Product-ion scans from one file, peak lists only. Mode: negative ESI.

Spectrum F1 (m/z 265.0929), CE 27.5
         m/z         Int.
     59.0124          100
     71.0124           48
     85.0280           13
     89.0230           65
    101.0230           33
    103.0389            4
    113.0231           20
    119.0337           28
    179.0555            4
    265.0929           33

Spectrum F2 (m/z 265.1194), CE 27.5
         m/z         Int.
     74.0233            6
     84.0441            7
    101.0706           13
    109.0394           12
    119.0489            9
    127.0501           72
    128.0341           11
    221.1293            7
    247.1088           21
    265.1194          100

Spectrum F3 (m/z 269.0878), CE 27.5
         m/z         Int.
     59.0124            6
     71.0124            6
     89.0230          100

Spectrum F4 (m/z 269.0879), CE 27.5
         m/z         Int.
     59.0124            5
     71.0124            5
     89.0230          100

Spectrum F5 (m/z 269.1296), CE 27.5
         m/z         Int.
     59.0122            4
     89.0230           16
    117.0334            7
    120.0437            3
    186.9554            5
    225.0553            2
    239.0817            3
    241.1339            4
    254.1072            4
    269.1297          100

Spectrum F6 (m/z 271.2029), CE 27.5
         m/z         Int.
     59.0125            4
    103.0387            8
    130.0862           58
    135.0440           13
    179.0342            9
    211.1809            7
    227.2125            5
    271.2029          100

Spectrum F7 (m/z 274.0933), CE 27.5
         m/z         Int.
     58.0284            7
     71.0124            9
     89.0230          100
    100.0390           11
    112.0391            5
    142.0497            4
    202.0717            6
    232.0821            6
    274.0935           94

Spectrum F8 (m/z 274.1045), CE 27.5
         m/z         Int.
     84.0440           11
    109.0395           11
    127.0501           35
    128.0341          100
    145.0607           82
    146.0449            7
    194.0928           11
    238.0831           18
    256.0939           20
    274.1046           15

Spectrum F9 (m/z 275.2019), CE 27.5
         m/z         Int.
     59.0124           12
    127.1593            2
    177.1632            2
    192.9581            2
    231.2118            9
    275.2018          100

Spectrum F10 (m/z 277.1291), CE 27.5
         m/z         Int.
     59.0124          100
     71.0124            7
     73.0279            4
     85.0279            4
    101.0231            9
    113.0231            5
    129.1022            7
    161.0445            3
    235.1185           14

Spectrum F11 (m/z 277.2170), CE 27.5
         m/z         Int.
     59.0124           24
    121.0285            4
    152.9162            5
    194.9270            7
    194.9547            4
    205.1591            4
    212.9379            4
    233.1922            4
    233.2253            4
    277.2175          100

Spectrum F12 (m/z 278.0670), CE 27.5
         m/z         Int.
     71.0124           13
     93.0331            8
    114.0183           25
    115.0023           24
    119.0489          100
    132.0290           16
    162.0550           31
    163.0390           24
    216.0662           10
    278.0670           48

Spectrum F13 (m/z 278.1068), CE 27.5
         m/z         Int.
     72.0024            5
     72.9739            4
     86.0233            7
     90.9845          100
    129.0731           54
    147.0837           40
    173.0632           17
    178.0170            5
    191.0740           38
    278.1070            7

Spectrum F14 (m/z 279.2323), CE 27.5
         m/z         Int.
     58.9795            1
     59.0122            2
     71.0125            1
     96.9586            2
    122.1556            1
    140.8485            1
    154.1127            1
    160.9483            1
    219.0499            1
    279.2330          100

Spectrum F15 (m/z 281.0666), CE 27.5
         m/z         Int.
     73.0280            6
     75.0073            5
     87.0073           10
    117.0180           15
    119.0489           64
    135.0287           14
    163.0390          100

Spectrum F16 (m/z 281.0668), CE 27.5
         m/z         Int.
     59.0124            4
     75.0073           29
     89.0230            6
    119.0489           30
    135.0287          100
    163.0391           38

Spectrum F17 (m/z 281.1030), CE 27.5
         m/z         Int.
     59.0124           29
     71.0124          100
     73.0280           23
     85.0280           60
     95.0124           13
    101.0230           20
    113.0231           84
    119.0489           92
    163.0391           49
    281.1032           17

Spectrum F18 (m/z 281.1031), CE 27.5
         m/z         Int.
     59.0124           44
     71.0124           86
     73.0280           20
     75.0073           18
     85.0281           50
    101.0230           18
    113.0231           67
    119.0490          100
    135.0287           71
    163.0391           69

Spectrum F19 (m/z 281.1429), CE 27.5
         m/z         Int.
     59.0124            6
     96.9587          100
    281.1429           88

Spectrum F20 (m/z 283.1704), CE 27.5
         m/z         Int.
     59.0123            7
    107.0489           97
    163.1118          100
    164.1151            4
    201.0248            7
    283.1703           92

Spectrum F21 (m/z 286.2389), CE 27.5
         m/z         Int.
     59.0124            1
     61.9867            1
     70.0282            1
     74.0595            1
    240.2337            2
    242.1377            2
    242.2116            2
    268.2281            1
    277.0941            1
    286.2389          100

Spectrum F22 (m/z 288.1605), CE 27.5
         m/z         Int.
     81.0330            2
     93.0331            2
    108.0442            5
    109.0281            6
    134.0236           39
    135.0316           10
    136.0392           39
    137.0233            2
    176.0346            5
    288.1607          100

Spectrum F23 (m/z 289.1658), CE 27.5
         m/z         Int.
     59.0124           32
     71.0123            6
     71.0487            4
     83.0487            6
    115.0387           44
    123.0798            4
    125.0958            6
    155.1064            8
    271.1554            5
    289.1657          100

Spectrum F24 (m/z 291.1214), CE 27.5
         m/z         Int.
     59.0124           53
    119.0852           11
    135.1167           18
    147.1169           38
    179.1070           15
    191.1070           25
    209.1178          100
    213.0895           12
    229.0849           10
    231.1001           32

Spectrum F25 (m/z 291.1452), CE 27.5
         m/z         Int.
     59.0124          100
     71.0124            7
     73.0280            3
     85.0281            4
    101.0231            9
    249.1341            9

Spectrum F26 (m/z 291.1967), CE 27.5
         m/z         Int.
     57.0331            1
     59.0125            3
    111.0802           13
    167.1072            2
    177.1274            3
    179.1066            2
    195.1382            9
    247.2056            3
    273.1867            1
    291.1967          100

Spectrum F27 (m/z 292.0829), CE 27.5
         m/z         Int.
    102.0547           10
    117.0334            4
    119.0489          100
    128.0341           23
    145.0284           24
    146.0447           43
    163.0391           14
    202.0867            6
    274.0723            8
    292.0829           24

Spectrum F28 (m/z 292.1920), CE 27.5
         m/z         Int.
    156.1383          100
    200.1287            3

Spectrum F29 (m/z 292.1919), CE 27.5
         m/z         Int.
    156.1383          100
    157.1417            3
    200.1287            3

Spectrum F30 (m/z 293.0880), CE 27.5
         m/z         Int.
     59.0124           52
     71.0124           27
     73.0281           38
     83.0124            8
     85.0280            8
     89.0230           87
    101.0230           23
    113.0230            7
    251.0773           22
    293.0880          100

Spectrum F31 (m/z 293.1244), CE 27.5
         m/z         Int.
     59.0124           44
     71.0124           20
     89.0230           29
    119.0337           14
    127.0501           25
    128.0340          100
    147.0441           28
    164.0707           62
    275.1040           21
    293.1214           14

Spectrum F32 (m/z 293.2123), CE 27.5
         m/z         Int.
     59.0124            4
     71.0123            2
     96.9587            2
    125.0960            5
    185.1178            8
    197.1178            2
    220.1465            7
    221.1545           14
    236.1041            8
    293.2122          100

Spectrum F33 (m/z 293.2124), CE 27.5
         m/z         Int.
     57.0331            5
     59.0124            3
    113.0959           20
    139.1118            3
    167.1066            3
    171.1017            4
    195.1386            4
    249.2215            2
    275.2018            6
    293.2124          100

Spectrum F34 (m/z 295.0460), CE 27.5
         m/z         Int.
     59.0124           13
     95.0489            5
    105.0333           19
    123.0439           12
    133.0283          100
    150.0312            4
    151.0392            4
    177.0185           29

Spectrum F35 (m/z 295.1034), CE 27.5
         m/z         Int.
     59.0124           94
     71.0124           61
     85.0281           11
     89.0230           74
    101.0230           32
    113.0231           18
    115.0024           45
    115.0386            8
    119.0337           19
    295.1036          100

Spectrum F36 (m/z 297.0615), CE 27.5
         m/z         Int.
     59.0125            4
     75.0073           31
     89.0229            6
    135.0287          100
    135.0437           14
    161.0235            4
    179.0340           12

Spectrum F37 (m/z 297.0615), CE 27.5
         m/z         Int.
     59.0124            3
     75.0073           31
     89.0230            6
    135.0287          100
    161.0233            4
    179.0343            4

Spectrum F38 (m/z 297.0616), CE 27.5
         m/z         Int.
     75.0073           27
     89.0229            5
    135.0287          100
    161.0234            5
    179.0342            6

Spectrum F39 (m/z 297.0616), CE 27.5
         m/z         Int.
     59.0124            3
     75.0073           31
     89.0230            6
    135.0287          100
    161.0234            4
    179.0342            4

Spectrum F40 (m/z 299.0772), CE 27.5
         m/z         Int.
     93.0331          100
    137.0232           98

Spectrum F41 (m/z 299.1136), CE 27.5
         m/z         Int.
     59.0124          100
     71.0124           48
     85.0281           11
     89.0230           78
    101.0230           40
    113.0231           23
    119.0338           35
    119.0488           37
    217.0027            5
    299.1140            6

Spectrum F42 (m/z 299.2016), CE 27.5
         m/z         Int.
     59.0125            1
    217.0025            1
    299.2017          100

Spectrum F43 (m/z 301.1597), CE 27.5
         m/z         Int.
     59.0121            1
    217.0724            1
    286.1361            2
    301.1598          100

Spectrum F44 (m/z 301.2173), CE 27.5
         m/z         Int.
     59.0125           20
     68.0660            2
     71.0124            3
    127.1107            3
    203.1806            7
    257.2278           30
    301.2173          100

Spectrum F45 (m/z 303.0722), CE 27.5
         m/z         Int.
     59.0124           52
     71.0124          100
     73.0281           45
     83.0124           19
     85.0281           54
     99.0073           14
    101.0230           83
    113.0231           46
    161.0445           33
    303.0723           51

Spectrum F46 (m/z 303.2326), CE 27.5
         m/z         Int.
     58.0282            1
     59.0124           15
     83.0486            1
    168.1383            2
    177.0916            1
    205.1959            2
    231.2117            1
    259.2433            9
    285.2222            1
    303.2330          100

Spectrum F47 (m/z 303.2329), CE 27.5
         m/z         Int.
     59.0124           10
     74.9652            1
     78.0981            1
    110.0463            1
    205.1955            3
    212.1695            1
    259.2431           14
    285.2226            1
    303.2331          100

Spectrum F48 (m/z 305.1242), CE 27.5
         m/z         Int.
     59.0124           94
     71.0124           56
     85.0281           24
     89.0230           46
    101.0230           50
    113.0230           25
    119.0337           23
    133.0283          100
    135.0441           21
    305.1245           60

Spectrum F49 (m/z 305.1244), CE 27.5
         m/z         Int.
     59.0124           18
     71.0124            6
     73.0281           10
    101.0229            5
    101.0594          100
    115.0750            6
    143.0701            4
    155.0705            4
    164.0708            3

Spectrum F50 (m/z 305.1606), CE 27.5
         m/z         Int.
     59.0124           62
     71.0124          100
     73.0281           40
     83.0125           18
     85.0281           56
     99.0074           16
    101.0231           76
    101.0594           28
    113.0231           42
    161.0445           31

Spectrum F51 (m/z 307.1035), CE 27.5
         m/z         Int.
     59.0124          100
     71.0124           35
     73.0280           80
     83.0124           16
     85.0281           47
     89.0229           10
    101.0230           55
    113.0231           13
    131.0337            4
    161.0445            9

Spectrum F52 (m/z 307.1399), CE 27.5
         m/z         Int.
     59.0124          100
     71.0124           55
     85.0281           12
     89.0230           77
    101.0230           34
    113.0230           24
    119.0336           32
    127.0752           45
    179.0553            8
    307.1402           14

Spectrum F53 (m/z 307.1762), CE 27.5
         m/z         Int.
     59.0124           71
     71.0124           91
     73.0280           43
     83.0124           19
     85.0280           53
     99.0074           17
    101.0230          100
    113.0230           42
    161.0445           40
    307.1765           43

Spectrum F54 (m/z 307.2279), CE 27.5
         m/z         Int.
    307.2280          100

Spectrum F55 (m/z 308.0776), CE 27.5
         m/z         Int.
    102.0547           34
    128.0341           53
    133.0282            8
    135.0439           40
    146.0448          100
    161.0234           36
    172.0242            8
    179.0345            3
    308.0777           18

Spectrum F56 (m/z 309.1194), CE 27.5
         m/z         Int.
     59.0124           98
     71.0124           36
     89.0230           54
    101.0230           29
    113.0230           15
    119.0337           24
    128.0341           21
    146.0812           12
    180.0658           10
    309.1187          100

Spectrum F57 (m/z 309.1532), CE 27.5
         m/z         Int.
    148.0519           75
    179.0164           10
    180.0419          100
    309.1512            7

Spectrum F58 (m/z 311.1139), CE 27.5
         m/z         Int.
     59.0124           10
    107.0489          100

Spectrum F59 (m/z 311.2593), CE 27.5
         m/z         Int.
     57.0331            1
     59.0123            2
     69.0329            1
     71.0123            7
     71.0487            1
    183.0112           12
    239.2375            6
    265.2537            3
    267.2688            5
    311.2594          100

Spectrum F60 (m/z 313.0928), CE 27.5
         m/z         Int.
    109.0281          100

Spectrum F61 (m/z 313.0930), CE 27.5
         m/z         Int.
     59.0124            9
     71.0124           45
     73.0280           15
     85.0281           21
    101.0230           20
    106.0411           11
    107.0489          100
    113.0231           18
    151.0390           69
    161.0445           12

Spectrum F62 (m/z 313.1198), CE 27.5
         m/z         Int.
    164.0343          100

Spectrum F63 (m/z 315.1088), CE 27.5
         m/z         Int.
     59.0124          100
     71.0124           73
     73.0281           17
     85.0281           29
     89.0230           28
    101.0230           45
    109.0646           75
    113.0230           34
    161.0445           36
    315.1082           15

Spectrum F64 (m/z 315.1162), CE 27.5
         m/z         Int.
     59.0124           14
    131.0814           52
    172.0092           23
    173.1034            7
    196.0571           26
    217.0043           11
    231.0835            7
    238.0681          100
    255.0949           55
    259.0160            8

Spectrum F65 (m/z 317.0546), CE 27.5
         m/z         Int.
     71.0124            5
     78.9845            4
     79.9559            6
     80.9637           48
     94.9794           10
    148.9902            4
    152.9854            5
    164.9852            8
    225.0071           13
    317.0548          100

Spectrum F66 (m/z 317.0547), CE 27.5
         m/z         Int.
     71.0124            4
     79.9559            6
     80.9637           46
     94.9794           10
    134.9745            4
    148.9903            5
    152.9852            5
    164.9853            9
    225.0071           14
    317.0547          100

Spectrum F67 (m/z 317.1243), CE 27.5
         m/z         Int.
     59.0124          100
     71.0124           55
     85.0280           10
     89.0230           63
     93.0696           31
    101.0230           30
    113.0231           28
    119.0337           26
    161.0449            5
    317.1241           40

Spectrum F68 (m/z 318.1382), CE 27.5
         m/z         Int.
     59.0124           10
     86.0233            4
    113.0233            3
    135.0439            4
    136.0475            3
    179.1073            3
    197.1174           23
    231.1057          100
    318.1380           48

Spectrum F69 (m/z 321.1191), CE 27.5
         m/z         Int.
     59.0124          100
     71.0124           45
     73.0280           97
     83.0124           26
     89.0231           11
    101.0230           67
    113.0231           10
    117.0543            8
    161.0446           12
    321.1191           34

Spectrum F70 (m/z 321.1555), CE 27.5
         m/z         Int.
     59.0124          100
     71.0123            8
     73.0281            8
    101.0230            8
    113.0231            4
    279.1436            6

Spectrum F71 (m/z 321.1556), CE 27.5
         m/z         Int.
     59.0124           42
     71.0123           20
     89.0229           18
    101.0230           16
    113.0230            7
    130.0861           20
    141.0910            7
    159.1017           23
    271.2029           50
    321.1560          100

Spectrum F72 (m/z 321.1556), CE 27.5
         m/z         Int.
     59.0124           42
     71.0123           20
     89.0229           18
    101.0230           16
    113.0230            7
    130.0861           20
    141.0910            7
    159.1017           23
    271.2029           50
    321.1560          100

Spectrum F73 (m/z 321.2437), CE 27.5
         m/z         Int.
     59.0123           37
     78.9576           54
     78.9614            9
    107.9056           10
    141.0161           19
    181.9068           12
    221.1540           58
    226.2121           10
    303.2339           83
    321.2462          100

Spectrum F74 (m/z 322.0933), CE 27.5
         m/z         Int.
    119.0489           23
    128.0341           28
    130.0861           48
    134.0361          100
    146.0448           44
    149.0597           46
    193.0499           25
    271.2029           77
    272.2061           51
    322.0933           44

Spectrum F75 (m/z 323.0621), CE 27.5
         m/z         Int.
     59.0124           11
     71.0124            6
     73.0281           45
     78.9576           14
     89.0230            8
     96.9682            7
     99.0074            6
    101.0231            6
    117.0180          100
    128.0340            6

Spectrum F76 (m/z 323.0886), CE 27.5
         m/z         Int.
     84.0441            9
    102.0547           20
    106.0648           60
    128.0341          100
    146.0447           18
    150.0549           13
    189.0662           13
    194.0451           10
    243.0773           19
    323.0886           20

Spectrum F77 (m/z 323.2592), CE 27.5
         m/z         Int.
     59.0124            2
     71.0124            1
    101.0228            1
    113.0960            1
    199.1333            2
    207.1745            1
    223.1699           17
    305.2486           22
    306.2529            2
    323.2592          100

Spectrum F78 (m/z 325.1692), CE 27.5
         m/z         Int.
     79.9559           10
     96.9588           74
    127.0752           12
    134.0460           13
    185.1181           14
    197.1178            9
    209.1180           57
    289.1821           11
    307.1917           69
    325.1695          100

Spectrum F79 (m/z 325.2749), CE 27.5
         m/z         Int.
     59.0124          100
    183.0114           20
    281.2761            4
    325.2748           47

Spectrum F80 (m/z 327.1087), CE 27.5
         m/z         Int.
     59.0124           42
     71.0124           22
     85.0281           10
     89.0230           14
    101.0229           18
    122.0360           15
    123.0440           19
    147.0442           23
    165.0547           31
    327.1088          100

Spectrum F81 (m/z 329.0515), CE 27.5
         m/z         Int.
     75.0073           18
    121.0283           19
    123.0074           23
    123.0440           63
    124.0155           16
    135.0287           55
    137.0232           38
    139.0389           44
    149.0233           58
    167.0340          100

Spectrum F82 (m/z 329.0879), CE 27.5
         m/z         Int.
     71.0124            6
     83.0124            3
    101.0230            5
    113.0230            4
    122.0360          100
    123.0444           11
    125.0231           18
    161.0445            9
    165.0547            5
    329.0874            4

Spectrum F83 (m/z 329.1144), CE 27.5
         m/z         Int.
    164.0343          100

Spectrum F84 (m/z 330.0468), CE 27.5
         m/z         Int.
     68.9967           16
    112.0027           13
    124.0027           18
    125.0231           25
    128.0340           21
    151.0026           29
    168.0293           23
    186.0399           16
    270.0257           28
    330.0468          100

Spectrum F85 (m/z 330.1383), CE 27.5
         m/z         Int.
     59.0124            7
     86.0232            5
    115.0210            4
    120.0111           20
    133.1012            3
    135.1167           29
    147.1169            6
    209.1177           46
    243.1059           46
    330.1382          100

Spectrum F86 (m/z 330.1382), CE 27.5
         m/z         Int.
     59.0124            8
     86.0233            8
    115.0210            4
    120.0112           21
    133.1009            4
    135.1167           33
    147.1169            6
    209.1177           52
    243.1058           54
    330.1382          100

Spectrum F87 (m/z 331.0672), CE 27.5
         m/z         Int.
     57.0332            5
     65.0018            5
     83.0124           19
    107.0125           12
    125.0231           58
    151.0025           67
    169.0133           31
    175.0028            9
    193.0134            8
    331.0674          100

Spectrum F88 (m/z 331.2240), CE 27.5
         m/z         Int.
     59.0124          100
    130.0861           23
    257.1870           67

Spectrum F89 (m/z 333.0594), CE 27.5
         m/z         Int.
     78.9576          100
     96.9682           21
    152.9947           77
    171.0053            9
    241.0116           41
    333.0594           98

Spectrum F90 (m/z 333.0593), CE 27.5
         m/z         Int.
     78.9576           98
     96.9682           20
    152.9948           75
    171.0055            9
    241.0117           38
    333.0595          100

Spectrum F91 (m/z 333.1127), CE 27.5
         m/z         Int.
     71.0488           14
     86.0233           16
    117.0369            8
    120.0111           13
    127.0865           13
    128.0341          100
    153.0658            5
    171.0765           34
    231.0440            8
    249.0549           25

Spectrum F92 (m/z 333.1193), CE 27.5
         m/z         Int.
     59.0124          100
     67.0539            8
     71.0124           26
     73.0280           36
     83.0124           10
     89.0230           12
    101.0230           33
    113.0230            9
    247.1185           16
    333.1192           21

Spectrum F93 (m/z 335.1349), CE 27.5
         m/z         Int.
     59.0124          100
     71.0124           48
     73.0281           75
     83.0124           20
     89.0230           23
    101.0230           61
    113.0231           15
    113.0595           17
    293.1243           35
    335.1351           67

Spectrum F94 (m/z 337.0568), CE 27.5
         m/z         Int.
     73.0280            7
     87.0073           14
     88.9866            7
    117.0180           29
    147.0440          100
    148.0475            4
    265.0720           10

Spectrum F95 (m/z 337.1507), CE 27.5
         m/z         Int.
     59.0124          100
    277.1371            4

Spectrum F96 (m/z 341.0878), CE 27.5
         m/z         Int.
     59.0130           10
     71.0124            7
     89.0230           11
    101.0230            4
    113.0232            4
    119.0337            4
    134.0362            4
    135.0439           97
    179.0341          100
    341.0829           11

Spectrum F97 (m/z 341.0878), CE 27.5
         m/z         Int.
     59.0124            6
     71.0124            4
     89.0230            5
    134.0362            4
    135.0439          100
    179.0341           87

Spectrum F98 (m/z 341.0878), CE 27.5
         m/z         Int.
     93.0332           99
    137.0232          100

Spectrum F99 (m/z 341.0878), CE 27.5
         m/z         Int.
    134.0361            4
    135.0439           97
    179.0341          100
    180.0376            3

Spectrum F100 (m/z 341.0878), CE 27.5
         m/z         Int.
     59.0124           49
     71.0124           25
     89.0229           30
    101.0230           17
    113.0230           12
    119.0338           10
    119.0488           10
    135.0439          100
    179.0341           94
    291.1714            9

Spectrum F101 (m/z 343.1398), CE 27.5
         m/z         Int.
     59.0124          100
     71.0123            4
     89.0229            7
    178.9976            4

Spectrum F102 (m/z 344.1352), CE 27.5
         m/z         Int.
     59.0124           32
     71.0124           29
     72.0076           13
     89.0230           41
    101.0230            8
    113.0230            8
    122.0361            6
    147.0441           43
    164.0707          100
    179.0556            7

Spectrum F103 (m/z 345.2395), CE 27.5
         m/z         Int.
     59.0124          100
    130.0861           27
    271.2028           63

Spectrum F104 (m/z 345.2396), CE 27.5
         m/z         Int.
     59.0124          100
    122.0360            3
    130.0861           22
    271.2029           69
    272.2067            3

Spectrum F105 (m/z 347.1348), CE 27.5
         m/z         Int.
     59.0124          100
     71.0124           24
     73.0280           21
     83.0124            8
     85.0280            8
     89.0230           13
    101.0230           29
    113.0229           10
    261.1343           24
    347.1349           28

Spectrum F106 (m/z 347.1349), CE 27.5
         m/z         Int.
     59.0124          100
     71.0124           30
     73.0281           71
     83.0124           19
     89.0230            9
    101.0230           45
    113.0231           12
    125.0594            8
    161.0450            9
    347.1351           38

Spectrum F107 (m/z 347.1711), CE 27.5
         m/z         Int.
     59.0124          100
     71.0124            8
     85.0281            4
    101.0230            5

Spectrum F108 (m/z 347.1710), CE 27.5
         m/z         Int.
     59.0124          100
     71.0124            6
     85.0281            4
    101.0231            5
    305.1606            5

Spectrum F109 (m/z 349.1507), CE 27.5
         m/z         Int.
     59.0124          100
     71.0124           41
     73.0281           89
     83.0124           21
     89.0230            7
    101.0231           56
    113.0230            9
    127.0752           60
    161.0445            9
    349.1514            4

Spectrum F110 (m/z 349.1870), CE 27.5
         m/z         Int.
     59.0124          100
     71.0124            5
     85.0281            4
    101.0231            5
    307.1764            5

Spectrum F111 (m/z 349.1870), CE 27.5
         m/z         Int.
     59.0124          100
     71.0124            8
     73.0281           10
     85.0281            3
    101.0231            8
    101.0594            6
    307.1766            5

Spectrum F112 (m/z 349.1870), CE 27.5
         m/z         Int.
     59.0124          100
     71.0124            4
    101.0231            5
    307.1766            5

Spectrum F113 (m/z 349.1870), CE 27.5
         m/z         Int.
     59.0124          100
     71.0124            3

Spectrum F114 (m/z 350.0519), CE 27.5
         m/z         Int.
     61.9869          100

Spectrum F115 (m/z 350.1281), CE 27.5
         m/z         Int.
     86.0233           10
     90.9845          100
    167.1067           21
    178.0172           11
    201.0948           54
    219.1055           13
    245.0851           22
    263.0959           33
    288.1272            9
    350.1273           15

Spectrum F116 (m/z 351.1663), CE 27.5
         m/z         Int.
     59.0124          100

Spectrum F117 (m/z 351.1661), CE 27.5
         m/z         Int.
     59.0124          100

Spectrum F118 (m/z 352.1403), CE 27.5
         m/z         Int.
     59.0124            7
    100.0754           11
    102.0546           82
    128.0340          100
    146.0448           16
    179.1068           28
    264.1606           11
    290.1398           14
    308.1504           44
    352.1402           13

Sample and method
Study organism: Physcomitrium patens
MS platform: Q Exactive
Study: Reference metabolome of Physcomitrium patens, several tissues, redundant spectra removed
